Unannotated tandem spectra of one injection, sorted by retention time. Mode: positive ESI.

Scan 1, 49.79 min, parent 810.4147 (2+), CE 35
665.997;171,679.918;579,722.598;152,736.466;1000,787.976;170,793.144;73
1065.448;104,1164.443;249,1165.607;64,1221.501;110

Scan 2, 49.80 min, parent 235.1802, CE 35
86.046;1000,87.080;52

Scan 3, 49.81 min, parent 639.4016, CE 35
457.376;73,475.391;61,489.421;60,515.403;81,533.365;150,547.368;269
563.410;421,581.347;1000,603.420;59,621.332;628

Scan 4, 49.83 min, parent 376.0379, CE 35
307.950;1000,309.019;66

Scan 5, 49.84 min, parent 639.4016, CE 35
457.357;77,475.443;62,489.331;62,515.339;73,533.416;150,547.466;284
563.385;455,581.384;1000,603.352;68,621.369;654

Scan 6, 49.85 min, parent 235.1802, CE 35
86.013;1000,87.045;55

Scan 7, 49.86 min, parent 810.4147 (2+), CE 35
666.005;159,679.914;522,722.530;124,736.461;1000,787.925;217,793.279;80
801.644;69,1065.461;79,1164.459;245,1221.478;117

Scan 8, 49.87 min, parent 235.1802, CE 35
86.004;1000,86.995;50

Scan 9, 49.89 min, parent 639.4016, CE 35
457.288;84,475.230;59,489.301;64,515.363;80,533.319;140,547.337;229
563.344;427,581.330;1000,603.424;62,621.387;666

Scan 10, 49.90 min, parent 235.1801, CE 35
86.061;1000,87.070;51

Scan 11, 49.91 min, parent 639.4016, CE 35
457.239;87,475.400;69,489.423;68,515.478;88,533.301;160,547.330;308
563.435;435,581.404;1000,603.446;68,621.386;689

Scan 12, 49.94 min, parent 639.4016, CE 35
457.238;72,475.389;48,489.299;60,515.439;77,533.320;161,547.372;267
563.399;422,581.360;1000,603.453;67,621.391;679

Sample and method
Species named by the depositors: Cucurbita maxima
Mass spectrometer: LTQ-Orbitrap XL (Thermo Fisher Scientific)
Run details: organism: Cucurbita maxima; isolate: KDRI2022_SE67_CM0001; treatment: raw; tissue: fruit
Data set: LC-MS analysis of boiled squash
